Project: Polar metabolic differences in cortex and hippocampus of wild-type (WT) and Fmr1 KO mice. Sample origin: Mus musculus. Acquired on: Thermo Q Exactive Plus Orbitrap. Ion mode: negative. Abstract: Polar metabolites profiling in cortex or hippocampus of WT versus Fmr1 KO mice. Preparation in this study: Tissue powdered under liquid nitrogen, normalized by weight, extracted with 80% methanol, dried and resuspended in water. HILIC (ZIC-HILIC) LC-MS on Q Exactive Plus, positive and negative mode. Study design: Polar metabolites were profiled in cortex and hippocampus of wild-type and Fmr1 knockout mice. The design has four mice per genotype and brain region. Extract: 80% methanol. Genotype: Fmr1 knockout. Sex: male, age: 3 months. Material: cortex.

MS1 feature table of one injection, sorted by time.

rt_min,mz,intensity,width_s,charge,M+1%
5.25,226.083,6.9e4,20,-,-
5.25,90.970,5.0e4,14,-,-
5.25,173.117,4.5e4,9,-,-
5.25,337.016,4.4e4,19,1,11
5.25,187.059,3.2e4,7,-,-
5.25,100.984,3.2e4,6,-,-
5.25,251.104,3.0e4,27,-,-
5.27,136.027,1.5e5,20,-,-
5.27,258.079,1.1e5,21,-,-
5.27,348.953,5.4e4,22,-,-
5.27,92.031,4.5e4,6,-,-
5.27,223.028,4.1e4,21,-,-
5.27,330.131,3.8e4,39,-,-
5.27,247.045,3.8e4,11,-,-
5.28,258.921,3.6e4,17,-,-
5.30,309.026,9.7e4,13,1,29
5.30,89.029,8.7e4,9,-,-
5.30,197.005,7.9e4,19,-,-
5.30,329.037,6.8e4,13,1,6
5.30,343.069,6.1e4,15,-,-
5.30,331.008,4.1e4,16,-,-
5.30,451.072,4.0e4,12,-,-
5.30,138.019,3.5e4,11,-,-
5.32,93.016,6.3e4,23,-,-
5.32,217.035,6.3e4,24,-,-
5.32,96.968,4.9e4,7,-,-
5.32,257.083,3.7e4,20,-,-
5.32,697.721,3.4e4,4,-,-
5.35,190.049,5.4e4,13,-,-
5.35,360.072,5.1e4,39,1,11
5.35,318.082,4.2e4,12,-,-
5.35,326.082,3.8e4,19,-,-
5.35,227.165,3.0e4,4,-,-
5.37,115.020,3.5e5,14,-,-
5.37,223.039,2.0e5,17,1,4
5.37,925.718,6.7e4,16,-,-
5.37,75.007,5.7e4,42,-,-
5.37,252.965,3.0e4,21,-,-
5.37,269.979,3.0e5,21,-,-
5.39,686.142,3.0e5,50,1,26
5.39,271.975,1.3e5,21,-,-
5.39,192.001,8.8e4,27,-,-
5.39,226.968,8.0e4,9,-,-
5.39,289.986,7.3e4,17,-,-
5.39,97.149,5.5e4,21,-,-
5.39,222.011,4.5e4,7,-,-
5.39,287.022,3.8e4,4,-,-
5.39,223.009,3.1e4,16,-,-
5.42,287.990,1.5e5,21,-,-
5.42,291.090,1.1e5,14,1,26
5.42,272.972,8.6e4,20,-,-
5.42,133.030,7.4e4,17,-,-
5.42,211.008,5.4e4,10,-,-
5.42,220.178,4.6e4,8,-,-
5.42,425.094,1.5e5,10,1,15
5.42,290.983,4.8e4,17,-,-
5.42,267.110,3.8e4,27,-,-
5.44,107.035,3.4e5,6,-,-
5.44,145.051,2.0e5,6,-,-
5.44,83.024,1.7e5,6,-,-
5.44,131.035,1.2e5,6,-,-
5.44,114.023,1.2e5,20,-,-
5.44,708.350,5.9e4,14,-,-
5.44,237.088,4.9e4,21,-,-
5.44,242.103,4.6e4,7,-,-
5.44,447.076,4.5e4,11,1,15
5.44,72.992,3.7e4,13,-,-
5.44,286.056,3.4e4,9,-,-
5.44,228.088,3.3e4,6,-,-
5.44,688.144,3.0e4,23,-,-
5.44,364.107,2.0e5,6,-,-
5.44,306.058,1.3e5,6,-,-
5.46,71.012,3.5e5,23,-,-
5.46,121.028,2.7e5,56,-,-
5.46,193.071,1.8e5,17,-,-
5.46,342.567,1.5e5,58,-,-
5.46,492.172,5.9e4,14,-,-
5.46,272.980,3.8e4,21,-,-
5.47,387.077,5.5e4,14,-,-
5.49,233.084,1.4e5,14,-,-
5.49,460.083,3.0e4,10,-,-
5.51,461.079,1.0e5,14,1,21
5.51,261.079,9.8e4,17,-,-
5.51,141.091,5.5e4,157,-,-
5.51,232.087,4.1e4,14,-,-
5.51,366.963,3.6e4,21,-,-
5.52,372.105,7.0e4,15,1,20
5.53,918.985,6.1e4,7,-,-
5.56,235.039,2.3e5,19,-,-
5.56,579.119,5.7e4,34,-,-
5.56,217.052,4.0e4,10,-,-
5.56,135.065,3.9e4,19,-,-
5.56,540.315,3.9e4,36,-,-
5.56,289.038,3.3e4,23,-,-
5.56,266.932,3.1e4,6,-,-
5.56,366.095,6.1e4,13,1,21
5.56,307.105,5.6e4,16,1,25
5.56,470.189,5.2e4,19,1,29
5.58,364.095,1.3e5,13,-,-
5.58,108.019,6.9e4,16,-,-
5.58,159.102,4.2e4,6,-,-
5.58,136.050,3.9e4,6,-,-
5.58,192.033,3.9e4,13,-,-
5.58,173.092,3.8e4,19,-,-
5.58,202.108,3.1e4,13,-,-
5.61,152.001,2.7e5,14,-,-
5.61,247.063,8.3e4,11,1,8
5.61,231.098,8.2e4,17,-,-
5.61,738.271,7.4e4,11,-,-
5.61,175.115,4.4e4,81,-,-
5.61,134.035,4.4e4,6,-,-
5.61,161.045,4.3e4,6,-,-
5.61,145.086,4.2e4,55,-,-
5.61,130.039,4.1e4,10,-,-
5.61,351.056,3.8e4,23,-,-
5.61,186.078,3.3e4,6,-,-
5.61,100.984,3.1e4,7,-,-
5.65,196.072,1.4e5,20,-,-
5.65,281.089,6.9e4,12,-,-
5.65,186.114,3.8e4,14,-,-
5.65,173.117,3.5e4,50,-,-
5.65,208.072,3.2e4,10,-,-
5.66,485.164,4.4e4,15,-,-
5.68,135.035,7.0e4,16,-,-
5.68,167.057,5.0e4,98,-,-
5.68,498.341,3.2e4,29,-,-
5.68,128.039,3.2e4,9,-,-
5.70,129.091,1.4e5,6,-,-
5.70,305.030,9.2e4,32,-,-
5.70,479.165,3.3e4,33,-,-
5.70,303.050,2.9e4,19,-,-
5.71,267.097,6.6e4,24,-,-
5.71,267.102,3.9e4,6,-,-
5.73,322.114,2.4e5,23,1,17
5.73,123.044,1.8e5,161,-,-
5.73,103.039,1.7e5,26,-,-
5.73,542.144,1.2e5,22,-,-
5.73,825.219,8.5e4,20,-,-
5.73,590.195,6.5e4,16,1,31
5.73,270.081,4.6e4,20,-,-
5.73,131.070,3.2e4,10,-,-
5.73,267.062,2.1e5,18,-,-
5.73,267.050,5.3e4,19,-,-
5.75,129.018,3.2e5,6,-,-
5.75,88.039,2.5e5,53,-,-
5.75,803.237,1.2e5,17,-,-
5.75,267.217,6.0e4,19,-,-
5.75,708.349,5.7e4,11,-,-
5.75,918.986,5.6e4,20,-,-
5.75,267.046,5.3e4,11,-,-
5.75,365.050,5.2e4,25,-,-
5.75,396.116,2.5e5,20,1,19
5.75,230.114,3.4e4,12,-,-
5.75,639.129,3.1e4,22,-,-
5.77,129.038,3.1e5,26,-,-
5.77,847.201,9.4e4,24,1,38
5.77,113.054,5.7e4,32,-,-
5.77,709.019,4.6e4,6,-,-
5.77,164.115,4.4e4,130,-,-
5.77,237.091,4.0e4,15,-,-
5.77,128.029,3.9e4,6,-,-
5.77,96.008,2.9e4,9,-,-
5.78,357.089,1.7e5,35,-,-
5.80,573.111,1.2e5,23,1,26
5.80,140.071,7.0e4,127,-,-
5.80,287.125,5.2e4,24,-,-
5.80,804.239,4.3e4,17,-,-
5.80,559.142,4.3e4,18,-,-
5.80,826.220,4.2e4,16,-,-
5.80,371.047,3.2e4,33,-,-
5.80,293.070,6.6e4,20,-,-
5.82,171.066,1.5e5,14,-,-
5.82,131.035,1.1e5,6,-,-
5.82,157.051,9.2e4,13,-,-
5.82,148.051,8.6e4,14,-,-
5.82,182.049,6.5e4,26,-,-
5.82,308.081,5.4e4,29,-,-
5.82,144.056,5.0e4,10,-,-
5.82,162.066,4.4e4,13,-,-
5.82,202.073,4.2e4,6,-,-
5.82,124.039,3.4e4,13,-,-
5.82,307.053,3.3e4,24,-,-
5.82,280.086,3.1e4,27,-,-
5.84,478.162,1.5e5,30,-,-
5.84,176.056,7.8e4,21,-,-
5.84,130.050,5.2e4,50,-,-
5.84,267.028,4.6e4,23,-,-
5.84,220.147,4.2e4,5,-,-
5.84,456.157,3.7e4,10,-,-
5.84,131.070,3.0e4,36,-,-
5.87,143.045,1.6e5,10,-,-
5.87,302.000,6.6e4,23,-,-
5.87,418.098,5.9e4,30,-,-
5.87,143.082,4.5e4,26,-,-
5.87,88.996,4.2e4,7,-,-
5.87,266.929,3.7e4,7,-,-
5.87,425.112,4.8e4,24,-,-
5.89,121.040,2.2e5,7,-,-
5.89,455.153,1.3e5,19,-,-
5.89,116.049,9.6e4,19,-,-
5.89,149.060,3.2e4,6,-,-
5.90,247.046,1.2e5,16,1,16
5.90,445.115,1.1e5,17,-,-
5.90,302.052,6.3e4,11,-,-
5.90,294.993,6.3e4,33,-,-
5.90,352.051,4.2e4,19,-,-
5.92,253.050,2.8e5,18,-,-
5.92,132.056,2.2e5,16,-,-
5.92,83.024,2.0e5,16,-,-
5.92,254.015,1.2e5,22,-,-
5.92,74.023,1.1e5,16,-,-
5.92,121.051,9.8e4,22,-,-
5.92,449.025,9.7e4,16,-,-
5.92,139.050,7.7e4,27,-,-
5.92,150.066,6.5e4,11,-,-
5.92,236.005,4.2e4,13,-,-
5.92,103.998,4.0e4,66,-,-
5.92,182.012,3.6e4,10,-,-
5.92,187.062,3.6e4,7,-,-
5.92,203.092,3.2e4,10,-,-
5.92,114.018,3.1e4,13,-,-
5.92,125.034,3.1e4,9,-,-
5.92,294.077,3.0e4,19,-,-
5.92,414.127,6.2e4,13,-,-
5.94,119.034,2.0e5,13,-,-
5.94,208.028,1.5e5,20,-,-
5.94,78.958,1.0e5,7,-,-
5.94,131.035,8.3e4,13,-,-
5.94,189.077,5.8e4,24,-,-
5.94,135.944,3.6e4,30,-,-
5.94,244.094,3.5e4,23,-,-
5.96,230.103,1.7e5,29,-,-
5.96,320.062,9.8e4,16,1,12
5.96,708.350,3.2e4,6,-,-
5.96,418.129,3.0e4,37,-,-
5.99,143.045,2.8e5,19,-,-
5.99,142.998,2.1e5,20,-,-
5.99,453.103,2.1e5,10,1,22
5.99,225.064,1.2e5,13,-,-
5.99,169.061,8.5e4,27,-,-
5.99,264.088,7.0e4,24,-,-
5.99,305.081,5.1e4,27,-,-
5.99,93.016,4.5e4,75,-,-
5.99,329.048,4.1e4,18,-,-
5.99,249.055,4.0e4,19,-,-
5.99,142.065,3.5e4,17,-,-
5.99,527.002,3.5e4,14,-,-
5.99,406.902,3.4e4,51,-,-
5.99,450.026,3.3e4,7,-,-
5.99,283.068,3.1e4,12,-,-
5.99,493.146,7.1e4,12,1,24
5.99,467.098,4.2e4,9,1,17
5.99,350.999,4.2e4,14,-,-
6.01,203.067,1.5e5,25,-,-
6.01,145.061,1.5e5,23,-,-
6.01,127.050,1.4e5,24,-,-
6.01,125.071,8.8e4,19,-,-
6.01,358.987,5.2e4,27,-,-
6.01,477.135,4.8e4,12,-,-
6.04,88.039,2.4e5,61,-,-
6.04,121.040,2.1e5,7,-,-
6.04,78.958,1.8e5,6,-,-
6.04,155.082,1.0e5,23,-,-
6.04,192.033,7.9e4,22,-,-
6.04,351.050,7.8e4,14,-,-
6.04,159.077,6.9e4,24,-,-
6.04,175.024,6.9e4,19,-,-
6.04,475.085,5.5e4,13,1,15
6.04,84.044,4.6e4,29,-,-
6.04,379.100,3.9e4,13,-,-
6.04,194.905,3.7e4,10,-,-
6.04,185.029,3.4e4,6,-,-
6.04,213.143,3.2e4,36,-,-
6.04,154.050,3.0e4,19,-,-
6.04,319.097,5.8e4,32,-,-
6.06,126.986,3.2e5,6,-,-
6.06,74.023,1.8e5,23,-,-
6.06,82.028,1.1e5,35,-,-
6.06,336.057,4.7e4,14,-,-
6.06,123.901,4.6e4,75,-,-
6.06,104.034,4.4e4,19,-,-
6.06,243.146,3.2e4,19,-,-
6.08,144.029,2.7e5,20,1,8
6.08,126.019,1.8e5,19,-,-
6.08,116.034,1.7e5,25,-,-
6.08,338.073,1.2e5,14,1,14
6.08,136.039,9.8e4,19,-,-
6.08,292.167,6.9e4,23,-,-
6.08,228.088,6.5e4,33,-,-
6.08,131.034,4.5e4,7,-,-
6.08,209.054,4.2e4,7,-,-
6.08,137.060,3.9e4,88,-,-
6.11,115.075,2.2e5,134,-,-
6.11,378.053,5.0e4,30,-,-
6.11,393.073,4.3e4,16,-,-
6.11,436.965,4.0e4,34,-,-
6.11,89.050,3.6e4,9,-,-
6.11,135.944,3.1e4,30,-,-
6.11,155.107,3.0e4,43,-,-
6.11,74.991,2.9e4,29,-,-
6.13,223.008,2.6e5,3,-,-
6.16,121.028,2.6e5,10,-,-
6.16,124.985,1.1e5,6,-,-
6.16,199.015,7.7e4,20,-,-
6.16,89.014,4.4e4,7,-,-
6.16,325.015,4.1e4,18,-,-
6.18,185.013,4.9e4,30,-,-
6.18,185.030,4.3e4,7,-,-
6.18,124.975,4.1e4,9,-,-
6.18,294.027,3.4e4,14,-,-
6.18,89.029,2.9e4,12,-,-
6.21,110.035,1.3e5,17,-,-
6.21,137.035,6.4e4,26,-,-
6.23,109.040,3.1e5,46,-,-
6.23,126.994,1.8e5,9,-,-
6.23,155.045,1.3e5,13,-,-
6.23,91.029,1.3e5,46,-,-
6.23,148.062,8.9e4,19,-,-
6.23,152.995,6.8e4,30,-,-
6.23,123.055,6.6e4,23,-,-
6.23,186.078,6.4e4,19,-,-
6.23,81.044,5.8e4,49,-,-
6.23,131.035,4.6e4,6,-,-
6.23,152.046,3.9e4,25,-,-
6.23,293.115,3.0e4,38,1,14
6.25,78.958,2.3e5,12,-,-
6.25,101.023,1.1e5,37,-,-
6.25,125.004,8.4e4,6,-,-
6.25,96.976,7.0e4,57,-,-
6.25,124.945,4.8e4,12,-,-
6.25,124.982,4.5e4,19,-,-
6.25,94.029,3.4e4,61,-,-
6.25,304.053,3.0e4,20,-,-
6.28,121.040,2.3e5,16,1,10
6.28,333.003,1.3e5,16,1,9
6.28,110.984,1.2e5,32,-,-
6.28,264.060,1.0e5,20,1,14
6.28,348.097,9.8e4,20,-,-
6.28,133.051,6.6e4,13,-,-
6.28,286.189,6.5e4,25,1,12
6.28,375.034,5.3e4,17,1,24
6.28,174.016,4.1e4,22,-,-
6.28,274.968,3.3e4,13,-,-
6.28,315.040,3.0e4,10,-,-
6.28,243.075,3.0e4,14,-,-
6.28,393.034,3.7e4,21,1,13
6.28,432.075,3.4e4,10,1,32
6.30,317.019,3.3e5,20,-,-
6.30,116.071,2.6e5,7,-,-
6.30,125.990,2.2e5,22,-,-
6.30,346.082,1.2e5,22,-,-
6.30,207.003,1.2e5,25,-,-
6.30,476.108,9.1e4,14,1,22
6.30,298.957,7.4e4,16,-,-
6.30,108.975,3.2e4,14,-,-
6.30,89.050,3.0e4,46,-,-
6.33,315.003,2.1e5,16,-,-
6.33,376.934,1.4e5,19,-,-
6.33,391.572,1.1e5,25,-,-
6.33,306.943,5.3e4,14,-,-
6.33,336.080,4.8e4,19,-,-
6.33,168.049,4.1e4,64,-,-
6.33,81.952,4.1e4,17,-,-
6.33,288.946,3.8e4,13,-,-
6.33,199.133,3.3e4,22,-,-
6.33,288.996,3.2e4,22,-,-
6.33,350.110,1.3e5,36,-,-
6.35,121.028,2.8e5,10,-,-
6.35,124.996,1.6e5,9,-,-
6.35,95.979,1.4e5,29,-,-
6.35,126.904,8.0e4,26,-,-
6.35,146.972,6.7e4,20,-,-
6.35,144.957,6.5e4,20,-,-
6.35,429.092,4.8e4,16,-,-
6.37,222.098,3.4e5,29,1,12
6.37,146.081,2.3e5,27,-,-
6.37,369.061,1.5e5,16,-,-
6.37,124.986,1.5e5,14,-,-
6.37,124.975,8.7e4,6,-,-
6.37,124.945,5.7e4,6,-,-
6.37,202.968,3.7e4,19,-,-
6.37,186.965,3.0e4,19,-,-
6.40,121.040,2.0e5,12,-,-
6.40,122.975,1.1e5,85,-,-
6.40,318.022,4.1e4,14,-,-
6.40,96.984,2.9e4,66,-,-
6.40,359.039,3.2e4,33,-,-
6.42,145.051,2.6e5,6,-,-
6.42,124.995,1.5e5,9,-,-
6.42,120.056,1.3e5,22,-,-
6.42,148.051,1.2e5,7,-,-
6.42,131.035,1.1e5,6,-,-
6.42,134.035,9.6e4,20,-,-
6.42,118.040,9.6e4,23,-,-
6.42,157.051,9.6e4,20,-,-
6.42,130.040,9.5e4,20,-,-
6.42,136.051,9.5e4,7,-,-
6.42,105.045,8.9e4,22,-,-
6.42,121.051,8.1e4,13,-,-
6.42,122.035,7.7e4,7,-,-
